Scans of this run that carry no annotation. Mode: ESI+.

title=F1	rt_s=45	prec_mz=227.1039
87.1064: 6, 118.9434: 9, 131.9746: 5
139.0527: 11, 163.0286: 6, 179.0110: 6
181.0381: 13, 181.9514: 15, 184.9733: 9
204.9656: 14, 205.0878: 5, 207.0510: 8
212.9896: 6, 227.1022: 100

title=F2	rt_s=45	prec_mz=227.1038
118.9900: 7, 136.9482: 7, 139.0546: 15
147.1269: 7, 148.0560: 7, 163.9395: 8
174.9865: 7, 181.0367: 21, 181.9508: 7
183.0785: 8, 184.9690: 8, 202.9782: 20
207.0605: 8, 227.1039: 100

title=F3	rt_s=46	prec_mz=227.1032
90.9497: 12, 100.9938: 9, 113.9586: 8
139.0535: 27, 145.0198: 11, 145.9281: 10
163.9435: 12, 165.0517: 10, 181.0385: 11
184.9693: 33, 195.1208: 10, 205.0909: 9
207.0537: 24, 227.1022: 100

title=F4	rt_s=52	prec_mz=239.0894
89.0589: 7, 114.9697: 7, 122.0219: 6
134.0530: 6, 148.0710: 8, 155.9716: 14
171.0734: 9, 183.0315: 7, 188.9514: 6
195.1141: 7, 204.9498: 8, 214.9253: 20
215.9150: 6, 239.0901: 100

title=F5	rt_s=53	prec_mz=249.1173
107.0468: 4, 137.0362: 5, 145.0120: 7
161.0643: 9, 163.0268: 14, 170.9616: 5
173.0180: 4, 183.0766: 4, 207.0567: 12
212.9801: 5, 216.1196: 4, 233.0724: 10
239.0793: 4, 249.1151: 100

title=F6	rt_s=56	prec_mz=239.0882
81.0704: 5, 117.0674: 3, 144.0652: 5
150.9721: 5, 156.0488: 4, 160.9153: 4
163.9359: 5, 168.9269: 6, 171.0287: 3
214.9321: 10, 215.9215: 5, 216.9282: 3
239.0882: 100

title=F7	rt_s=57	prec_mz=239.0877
82.0747: 10, 107.0464: 5, 133.0843: 13
137.0273: 8, 149.9844: 7, 178.9893: 8
196.0197: 8, 196.9231: 6, 203.9179: 6
206.9130: 5, 213.0042: 7, 216.9273: 8
239.0894: 100

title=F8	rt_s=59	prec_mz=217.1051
83.0509: 10, 85.0655: 17, 113.0638: 10
115.0509: 4, 129.9686: 9, 173.0826: 11
192.9806: 12, 199.0964: 14, 217.1012: 100

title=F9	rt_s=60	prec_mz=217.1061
83.0483: 13, 97.0645: 7, 108.0730: 9
129.0538: 10, 138.0591: 7, 154.1208: 8
155.0670: 14, 170.0231: 7, 173.0014: 7
173.0792: 13, 174.1857: 9, 176.9779: 10
205.9728: 6, 217.1027: 100

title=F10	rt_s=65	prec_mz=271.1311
95.0867: 5, 112.0447: 7, 124.9937: 7
138.0410: 6, 161.0679: 9, 196.0848: 7
207.0542: 8, 229.0247: 8, 229.1492: 6
233.0667: 7, 247.0223: 7, 251.0780: 12
266.9037: 5, 271.1311: 100

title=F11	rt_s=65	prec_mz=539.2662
201.0960: 2, 293.1291: 3, 304.9571: 2
363.1722: 2, 405.9482: 2, 407.1845: 2
412.7469: 2, 438.2375: 2, 441.9814: 2
442.9859: 2, 481.2648: 16, 482.2639: 3
518.3022: 2, 539.2690: 100

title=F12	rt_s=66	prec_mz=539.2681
128.9789: 2, 205.0847: 3, 224.0622: 2
302.0208: 2, 382.9163: 2, 396.9983: 3
450.8125: 2, 451.5317: 2, 478.7785: 2
479.4906: 3, 481.2649: 23, 507.4962: 2
537.2588: 2, 539.2662: 100

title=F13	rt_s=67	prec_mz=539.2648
119.0867: 3, 170.9750: 3, 193.9998: 2
197.8896: 3, 292.1191: 2, 389.8537: 3
416.4931: 2, 442.2508: 3, 481.2059: 2
481.2654: 12, 482.2624: 6, 483.2617: 3
504.3010: 3, 539.2673: 100

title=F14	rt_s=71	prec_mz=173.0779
84.9598: 30, 102.9719: 16, 113.0578: 11
114.8773: 5, 122.0170: 8, 130.0509: 14
132.0021: 48, 133.9692: 11, 144.9887: 22
149.0150: 18, 150.0174: 13, 168.0303: 15
173.0782: 100

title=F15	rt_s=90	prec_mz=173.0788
97.9940: 13, 102.9721: 18, 106.9943: 14
113.0605: 14, 132.0049: 22, 133.9809: 23
134.0111: 14, 136.0689: 11, 143.9951: 11
145.0751: 100, 146.0749: 16, 149.9946: 15
150.0802: 14, 173.0805: 37

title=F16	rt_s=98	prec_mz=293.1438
151.0723: 11, 159.9153: 13, 163.0279: 16
163.0564: 10, 196.0851: 9, 205.0126: 15
207.0503: 16, 214.9359: 11, 227.1097: 9
233.0687: 18, 240.1133: 10, 251.0760: 16
259.1339: 11, 293.1416: 100

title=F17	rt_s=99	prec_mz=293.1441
98.9779: 10, 112.9885: 8, 143.0859: 8
156.0779: 11, 187.0208: 8, 189.0458: 23
205.0996: 10, 216.9278: 8, 225.0659: 9
233.0659: 31, 250.0766: 8, 251.0803: 24
277.0910: 12, 293.1412: 100

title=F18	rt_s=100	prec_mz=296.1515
80.0577: 9, 102.0679: 17, 135.1175: 20
167.0916: 6, 191.1792: 15, 211.0502: 15
219.0802: 11, 232.0935: 13, 237.1558: 10
249.0413: 15, 250.9372: 25, 253.8962: 7
293.1389: 24, 296.1504: 100

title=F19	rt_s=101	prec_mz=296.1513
105.0713: 9, 107.0834: 10, 112.0425: 12
123.1188: 17, 129.0565: 18, 149.0112: 8
150.0669: 11, 171.8554: 8, 205.0399: 8
207.1511: 9, 228.0352: 8, 255.0708: 12
294.1506: 14, 296.1479: 100

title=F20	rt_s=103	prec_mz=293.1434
87.0446: 13, 89.0462: 9, 89.0637: 7
161.0704: 18, 163.0257: 15, 178.9214: 9
181.0356: 7, 203.9411: 7, 207.0571: 14
237.1112: 8, 251.0814: 17, 273.8861: 9
275.9745: 9, 293.1428: 100

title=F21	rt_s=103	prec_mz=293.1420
83.0871: 7, 121.0628: 10, 139.0515: 7
156.0995: 11, 181.0382: 9, 206.0774: 7
207.0531: 21, 236.9045: 7, 251.0774: 20
263.9054: 7, 271.1174: 14, 277.9072: 9
289.8979: 10, 293.1407: 100

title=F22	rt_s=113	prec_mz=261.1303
141.0683: 8, 187.0259: 5, 203.0056: 12
211.0402: 13, 216.0543: 12, 229.0414: 18
237.9490: 9, 239.0116: 7, 241.9398: 6
252.9695: 14, 254.9546: 10, 261.1288: 100

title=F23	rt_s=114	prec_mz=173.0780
83.9755: 5, 84.9596: 34, 103.9569: 7
120.9811: 10, 142.9842: 7, 143.0725: 4
143.9929: 11, 147.0711: 8, 150.0144: 19
153.9603: 4, 155.9772: 14, 167.9707: 4
170.1064: 6, 173.0762: 100

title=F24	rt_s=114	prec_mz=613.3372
243.9608: 3, 316.8691: 2, 323.1245: 2
331.1923: 2, 379.9046: 2, 389.9489: 2
415.5049: 2, 433.2066: 2, 504.7740: 2
519.0343: 3, 524.3197: 3, 548.2253: 3
570.0614: 2, 613.3412: 100

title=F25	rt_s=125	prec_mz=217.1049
84.9639: 13, 85.0207: 5, 133.0177: 13
171.9882: 11, 187.9391: 12, 206.9385: 8
211.9532: 14, 217.1033: 100

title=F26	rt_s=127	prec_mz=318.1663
122.0001: 13, 122.1025: 19, 133.0869: 25
150.0615: 16, 186.9371: 20, 235.1287: 20
250.9379: 15, 252.0077: 15, 257.1228: 17
272.1063: 20, 276.9385: 27, 300.8450: 16
316.1494: 16, 318.1678: 100

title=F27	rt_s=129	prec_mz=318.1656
135.1124: 7, 147.0219: 7, 150.0594: 6
188.1125: 7, 189.0429: 6, 203.0523: 6
239.8951: 6, 256.9334: 7, 265.1649: 5
269.9008: 9, 290.1552: 9, 305.8667: 7
318.1638: 100

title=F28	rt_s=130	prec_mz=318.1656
89.0591: 5, 90.0634: 4, 98.0616: 7
133.0845: 11, 136.9568: 6, 179.0439: 7
227.2063: 6, 252.0788: 5, 252.9202: 5
273.0348: 5, 294.9861: 7, 298.9145: 8
311.9137: 5, 318.1652: 100

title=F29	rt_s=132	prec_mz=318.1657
120.0511: 19, 121.0267: 7, 128.0692: 8
133.0837: 6, 139.0521: 6, 141.0694: 5
153.0992: 7, 177.1086: 7, 188.1035: 9
243.1364: 9, 252.0862: 6, 284.9863: 6
285.8911: 6, 318.1651: 100

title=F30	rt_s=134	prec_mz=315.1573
89.0574: 51, 105.0325: 30, 133.0853: 36
161.0665: 50, 163.0295: 54, 173.0848: 40
174.0770: 51, 174.9022: 36, 207.0587: 60
233.0647: 40, 251.0822: 100, 277.0853: 43
295.1401: 32, 303.1835: 43

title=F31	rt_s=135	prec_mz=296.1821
80.0553: 35, 87.0479: 7, 89.0596: 100
90.0657: 7, 102.0673: 34, 112.0549: 8
124.0818: 14, 133.0847: 26, 134.0889: 14
152.0980: 8, 199.1290: 10, 221.1343: 8
257.2537: 11, 294.2365: 11

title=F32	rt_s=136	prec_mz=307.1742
89.0598: 100, 133.0835: 52, 134.0837: 24
137.0396: 22, 163.9064: 21, 165.8800: 25
167.0955: 19, 177.1109: 41, 191.0765: 37
229.9102: 20, 239.1577: 25, 264.9040: 21
265.9035: 21, 305.1531: 46

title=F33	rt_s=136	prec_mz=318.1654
89.0603: 5, 102.0708: 1, 124.0813: 2
129.0553: 2, 133.0853: 2, 155.0745: 2
167.0170: 2, 168.0271: 1, 233.0742: 1
249.3030: 2, 260.8740: 1, 316.1569: 2
316.6612: 2, 318.1643: 100

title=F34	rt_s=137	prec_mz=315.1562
119.0012: 5, 133.0847: 13, 139.0538: 5
145.0161: 12, 163.0276: 7, 166.0896: 5
181.0425: 5, 183.0833: 5, 207.0554: 8
225.0711: 5, 251.0810: 15, 277.0948: 5
313.2393: 5, 315.1534: 100

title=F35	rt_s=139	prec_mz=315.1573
89.0612: 16, 102.0679: 16, 124.0811: 6
126.0450: 6, 134.0396: 7, 142.0930: 6
145.0186: 7, 166.0897: 7, 167.0368: 6
207.0583: 9, 234.0780: 8, 240.0970: 7
313.1555: 6, 315.1555: 100

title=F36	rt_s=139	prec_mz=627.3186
95.0478: 2, 133.1023: 3, 180.0422: 2
214.9872: 3, 215.0878: 2, 273.1343: 3
285.1357: 2, 332.9000: 2, 378.7676: 2
389.1116: 2, 532.8243: 3, 569.3073: 15
625.2708: 3, 627.3177: 100

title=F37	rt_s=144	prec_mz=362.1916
89.0591: 3, 124.0799: 1, 133.0856: 3
134.0878: 1, 144.0788: 1, 166.0914: 1
177.1108: 1, 203.1555: 1, 207.0538: 1
221.1371: 1, 359.6853: 2, 360.1841: 3
360.6900: 1, 362.1909: 100

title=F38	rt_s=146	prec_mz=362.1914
80.0540: 1, 89.0598: 14, 102.0662: 2
124.0805: 3, 133.0851: 14, 155.0981: 2
166.0937: 1, 177.1126: 3, 188.1010: 2
283.1733: 1, 359.2597: 1, 359.6891: 2
360.1665: 1, 362.1917: 100

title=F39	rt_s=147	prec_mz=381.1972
87.0450: 8, 89.0594: 28, 133.0846: 22
163.0260: 15, 177.1076: 7, 195.0887: 7
196.0871: 7, 207.0557: 14, 226.1143: 8
233.0727: 9, 251.0770: 14, 321.1172: 9
362.2355: 8, 381.1965: 100

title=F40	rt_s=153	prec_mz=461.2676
89.0593: 100, 90.0639: 12, 131.0710: 5
133.0847: 48, 144.0750: 25, 155.0973: 5
166.0904: 26, 175.0934: 8, 177.1120: 20
188.0998: 9, 210.1162: 13, 221.1413: 7
283.1726: 6, 458.2414: 6

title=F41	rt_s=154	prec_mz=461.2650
89.0604: 100, 102.0660: 7, 106.0729: 7
107.0691: 9, 133.0853: 89, 144.0776: 33
166.0870: 29, 167.0888: 9, 177.1130: 23
178.1144: 10, 188.1053: 22, 210.0948: 8
284.1741: 7, 298.6992: 8

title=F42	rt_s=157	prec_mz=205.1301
99.0444: 100, 127.0581: 72, 177.1268: 70
178.1985: 52, 187.1107: 58

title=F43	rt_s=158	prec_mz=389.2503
80.0529: 2, 89.0584: 10, 107.0682: 4
124.0809: 3, 133.0845: 3, 144.0817: 3
164.1047: 2, 177.1112: 4, 207.0551: 4
273.1678: 2, 380.3777: 2, 387.1625: 3
387.2336: 7, 389.2509: 100

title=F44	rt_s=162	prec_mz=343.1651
120.0922: 3, 122.1081: 4, 135.1140: 3
137.1031: 3, 181.0390: 3, 255.0760: 3
281.1390: 6, 290.1846: 4, 296.6973: 3
303.1266: 3, 313.0836: 3, 315.1676: 6
341.1589: 22, 343.1631: 100

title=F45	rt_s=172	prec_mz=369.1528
147.0592: 11, 157.1020: 9, 161.1005: 8
183.1265: 9, 229.1989: 9, 296.1739: 11
307.1137: 32, 309.1308: 13, 310.1180: 8
325.0735: 8, 351.1839: 11, 367.1372: 100
367.2064: 28, 369.1497: 62

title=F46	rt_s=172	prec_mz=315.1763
99.0451: 13, 121.1006: 15, 129.9760: 10
146.0304: 11, 170.9611: 11, 179.1395: 10
182.0814: 10, 214.1277: 14, 268.1038: 12
282.1043: 12, 299.1048: 11, 313.1957: 30
313.2417: 13, 315.1768: 100

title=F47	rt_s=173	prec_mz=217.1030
157.9622: 10, 173.0851: 10, 194.9368: 10
196.0037: 10, 217.1026: 100

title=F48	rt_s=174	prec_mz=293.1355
134.0951: 5, 135.1131: 5, 146.0981: 6
163.1370: 5, 165.1167: 6, 173.0885: 10
189.1526: 6, 208.1295: 8, 215.1236: 7
233.1106: 43, 234.1229: 6, 247.0935: 5
274.2183: 22, 293.1381: 100

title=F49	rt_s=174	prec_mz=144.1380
84.0801: 15, 84.9591: 11, 88.0781: 13
144.1364: 100

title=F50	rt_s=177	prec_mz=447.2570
100.0752: 5, 128.0715: 8, 140.1070: 3
147.1165: 3, 161.1309: 7, 253.1888: 4
273.2184: 4, 383.2890: 3, 428.3164: 26
429.3145: 5, 430.3293: 66, 431.3354: 20
445.2467: 4, 447.2558: 100

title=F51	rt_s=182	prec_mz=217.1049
116.9852: 16, 123.1147: 13, 153.1612: 19
154.9990: 18, 192.9099: 8, 197.0453: 9
203.9442: 16, 207.9454: 12, 217.1023: 100

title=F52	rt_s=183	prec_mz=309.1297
83.0552: 12, 111.1184: 11, 117.0710: 10
148.1116: 7, 168.8636: 9, 202.1131: 9
204.8879: 8, 213.0755: 8, 240.1215: 14
243.1446: 9, 271.1213: 8, 299.8360: 8
306.1328: 9, 309.1316: 100

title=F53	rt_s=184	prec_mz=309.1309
124.1157: 10, 172.0732: 9, 180.0634: 8
203.1614: 8, 221.0843: 12, 235.1099: 11
249.1137: 20, 261.0512: 9, 280.1636: 11
287.1158: 10, 289.2071: 12, 291.1934: 12
291.2177: 13, 309.1330: 100

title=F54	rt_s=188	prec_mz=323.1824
101.0071: 7, 105.0700: 8, 125.0989: 8
129.0692: 8, 145.0973: 9, 171.1087: 11
193.0797: 8, 205.1292: 8, 277.1770: 7
278.0827: 8, 305.1761: 11, 307.2481: 9
321.2362: 9, 323.1839: 100

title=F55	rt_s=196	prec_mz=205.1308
145.0104: 11, 147.1152: 5, 162.9702: 6
178.1167: 27, 196.1253: 7, 205.1331: 100

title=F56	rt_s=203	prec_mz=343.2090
81.0718: 6, 105.0677: 2, 123.1181: 4
137.0220: 2, 171.1412: 4, 183.1747: 7
205.1572: 2, 218.1661: 2, 240.2317: 95
241.2369: 16, 292.0850: 2, 310.2685: 2
343.2096: 100

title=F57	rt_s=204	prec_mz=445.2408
89.0611: 7, 133.0635: 5, 149.0967: 7
181.1092: 5, 191.0832: 5, 261.1317: 5
283.1539: 6, 319.1397: 9, 320.1435: 7
387.2342: 5, 395.1945: 4, 400.1897: 5
443.3082: 10, 445.2372: 100

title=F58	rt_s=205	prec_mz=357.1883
121.0701: 8, 169.0895: 7, 173.1352: 7
202.1666: 7, 235.0942: 7, 295.2446: 9
325.9568: 7, 327.1445: 7, 338.2222: 7
340.2748: 7, 342.2107: 7, 355.2444: 33
355.3083: 7, 357.1871: 100

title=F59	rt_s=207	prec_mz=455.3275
123.0936: 2, 131.0839: 2, 163.1235: 2
171.1338: 4, 283.1849: 2, 339.2477: 8
341.2590: 2, 393.3258: 2, 437.3185: 13
438.2315: 2, 438.3112: 3, 453.1852: 6
453.2475: 7, 455.3280: 100

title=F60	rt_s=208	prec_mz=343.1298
79.0534: 7, 146.0584: 13, 158.0627: 5
182.0169: 5, 182.0557: 6, 188.0901: 7
240.2382: 6, 281.1724: 5, 284.1991: 9
285.1946: 13, 299.1728: 6, 318.1820: 6
319.1750: 6, 343.1295: 100

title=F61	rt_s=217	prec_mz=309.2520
105.0334: 3, 123.0899: 9, 124.0998: 6
128.0821: 3, 135.1221: 4, 137.1041: 4
148.0480: 3, 168.0866: 4, 181.0970: 18
197.1269: 3, 217.1653: 4, 265.2697: 4
279.1261: 4, 309.2541: 100

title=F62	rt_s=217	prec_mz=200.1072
108.0433: 10, 109.0530: 20, 124.9548: 6
128.9491: 7, 132.9790: 9, 198.0831: 7
200.1069: 100

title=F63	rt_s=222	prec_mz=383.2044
107.0865: 12, 109.0672: 2, 129.0578: 2
163.1469: 2, 175.1104: 3, 185.1152: 5
197.1164: 2, 237.2279: 2, 267.1309: 3
279.1420: 2, 291.2032: 3, 338.7218: 2
381.2283: 4, 383.2027: 100

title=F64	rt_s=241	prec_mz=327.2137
79.0557: 4, 81.0612: 4, 109.1027: 5
119.0839: 4, 124.1193: 5, 147.0780: 4
159.0470: 5, 187.1027: 8, 250.1348: 5
281.1039: 5, 282.8108: 5, 303.2921: 8
325.1664: 11, 327.2139: 100

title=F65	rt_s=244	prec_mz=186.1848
85.1007: 17, 137.0401: 11, 186.1850: 100

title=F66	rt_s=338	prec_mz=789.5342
309.2766: 2, 310.2808: 1, 507.2810: 1
785.5822: 1, 786.5846: 1, 789.5341: 100

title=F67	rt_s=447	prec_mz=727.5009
117.0891: 4, 173.1537: 2, 175.1316: 2
227.2024: 2, 319.1373: 3, 413.2527: 2
443.3028: 3, 457.2849: 2, 473.2751: 2
501.3047: 18, 502.3057: 5, 724.5391: 2
725.5224: 3, 727.4983: 100

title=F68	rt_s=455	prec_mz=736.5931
117.0896: 10, 121.1005: 3, 143.1086: 12
173.1553: 3, 227.1986: 31, 255.2311: 3
283.2632: 5, 311.2914: 7, 312.2976: 2
367.3488: 2, 733.4803: 7, 733.9875: 3
734.4727: 3, 736.5928: 100

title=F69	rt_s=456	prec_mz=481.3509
123.1168: 3, 125.0230: 5, 169.0474: 3
191.1872: 3, 199.1762: 3, 243.1229: 3
247.2382: 3, 306.7939: 3, 351.2840: 3
353.1673: 5, 478.4251: 4, 478.7929: 5
479.4225: 3, 481.3504: 100

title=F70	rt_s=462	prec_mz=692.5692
135.1173: 2, 143.1059: 3, 199.1730: 3
227.1996: 51, 228.2037: 5, 229.1971: 2
255.2322: 5, 311.2948: 4, 357.2764: 3
391.2644: 3, 414.2974: 9, 523.5013: 2
552.5430: 9, 692.5693: 100

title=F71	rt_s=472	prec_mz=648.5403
81.0707: 3, 82.0656: 3, 173.0652: 3
210.1901: 3, 227.2001: 35, 228.2023: 10
313.3040: 3, 382.4171: 3, 508.5192: 8
602.9502: 3, 629.5117: 3, 645.4303: 5
645.9360: 3, 648.5413: 100

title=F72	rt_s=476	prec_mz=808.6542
199.1680: 9, 227.1999: 15, 228.2028: 4
255.2304: 17, 256.2362: 2, 283.2638: 3
284.2669: 2, 334.1635: 4, 352.1730: 5
353.1701: 1, 804.5415: 2, 805.5393: 2
806.6382: 2, 808.6501: 100

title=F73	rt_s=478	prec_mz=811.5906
199.1682: 4, 200.1728: 1, 227.2005: 1
309.2784: 3, 310.2831: 2, 352.1755: 1
529.3370: 1, 639.4356: 1, 807.6360: 2
808.6503: 3, 809.6527: 3, 811.5906: 100

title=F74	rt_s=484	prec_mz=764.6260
118.0907: 1, 141.1256: 1, 184.0694: 1
199.1680: 1, 227.2001: 16, 228.2046: 3
255.2312: 16, 256.2318: 4, 257.2440: 1
283.2602: 2, 302.2091: 1, 309.2794: 1
761.5253: 2, 764.6245: 100

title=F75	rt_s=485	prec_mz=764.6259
117.0886: 1, 151.0762: 1, 199.1690: 10
227.1992: 12, 255.2301: 15, 269.2246: 2
283.2604: 4, 309.2769: 2, 311.3023: 3
761.5215: 3, 761.6010: 2, 762.5224: 2
762.6036: 2, 764.6242: 100

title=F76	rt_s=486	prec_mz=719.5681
171.1369: 100, 172.1429: 12, 199.1706: 59
200.1734: 9, 227.2007: 73, 228.2038: 8
255.2308: 73, 256.2340: 10, 283.2634: 50
284.2629: 8, 308.1484: 14, 311.2956: 73
312.2968: 12, 717.5290: 5

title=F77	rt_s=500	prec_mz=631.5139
227.1996: 82, 228.2032: 14, 255.2313: 100
256.2342: 18

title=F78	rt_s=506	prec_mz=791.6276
199.1686: 37, 200.1704: 3, 227.2000: 87
228.2050: 10, 255.2320: 18, 283.2623: 100
284.2661: 19, 311.2946: 55, 312.2983: 14
313.3015: 2, 789.5762: 3

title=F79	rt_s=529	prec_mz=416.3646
95.0870: 2, 123.0785: 3, 150.0670: 10
151.0748: 65, 152.0790: 6, 163.1117: 1
177.0903: 6, 191.1062: 13, 192.1113: 2
205.1213: 5, 219.1370: 2, 416.3644: 100

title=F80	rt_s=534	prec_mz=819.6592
227.1999: 100, 228.2033: 12, 255.2317: 77
256.2338: 13, 283.2625: 79, 284.2665: 11
311.2936: 95, 312.2974: 20

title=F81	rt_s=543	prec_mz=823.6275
227.2016: 1, 255.2316: 3, 256.2345: 1
283.2617: 1, 309.2774: 2, 310.2834: 1
311.2896: 1, 312.2944: 1, 541.3722: 1
819.6748: 2, 820.6861: 13, 821.6878: 5
823.6274: 100

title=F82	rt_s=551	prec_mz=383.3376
171.0917: 8, 172.0977: 4, 186.1195: 5
187.0921: 5, 187.1208: 33, 199.1232: 4
200.1283: 6, 211.1131: 8, 227.1316: 4
261.2269: 4, 369.3206: 4, 381.1797: 4
381.3239: 26, 383.3385: 100

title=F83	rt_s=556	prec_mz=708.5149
251.0456: 13, 327.0771: 33, 383.1394: 23
439.2008: 35, 440.2085: 10, 495.2655: 93
496.2690: 28, 551.3302: 22, 552.3376: 11
607.3931: 33, 608.4046: 12, 663.4536: 100
664.4576: 61, 708.5073: 14

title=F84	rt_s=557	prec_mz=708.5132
251.0450: 12, 327.0773: 36, 383.1417: 21
384.1444: 9, 439.2059: 46, 440.2046: 10
495.2682: 100, 496.2740: 20, 551.3290: 20
607.3936: 24, 608.3949: 14, 663.4547: 99
664.4585: 43, 708.5121: 11

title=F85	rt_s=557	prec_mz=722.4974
327.0787: 28, 383.1412: 11, 439.2022: 51
440.2084: 14, 495.2657: 80, 496.2685: 31
551.3290: 21, 552.3321: 13, 607.3929: 29
663.4556: 100, 664.4600: 54, 665.4598: 12
685.4377: 73, 686.4384: 21

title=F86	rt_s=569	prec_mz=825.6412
283.2617: 1, 284.2667: 1, 569.4025: 1
821.6994: 1, 825.6421: 100

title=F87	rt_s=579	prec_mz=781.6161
283.2580: 1, 525.3693: 1, 781.6146: 100

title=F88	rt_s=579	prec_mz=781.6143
283.2634: 1, 781.6144: 100

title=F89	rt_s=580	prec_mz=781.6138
283.2613: 1, 284.2655: 1, 781.6139: 100

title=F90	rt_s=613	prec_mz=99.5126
78.9993: 12, 87.0046: 19, 88.0048: 22
89.0020: 7, 96.0105: 10, 97.0093: 100
98.0104: 11

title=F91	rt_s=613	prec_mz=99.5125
74.9330: 6, 87.0055: 8, 88.0055: 49
96.0087: 9, 97.0096: 100

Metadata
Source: Homo sapiens
Instrument: maXis
Preparation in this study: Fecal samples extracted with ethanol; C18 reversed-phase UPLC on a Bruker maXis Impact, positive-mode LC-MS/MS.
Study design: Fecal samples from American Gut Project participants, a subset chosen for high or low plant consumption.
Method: C18 RP-UPLC, Bruker maXis Impact, positive mode
Material: feces
Extract: ethanol
Study: AGP high/low plant consumption subset
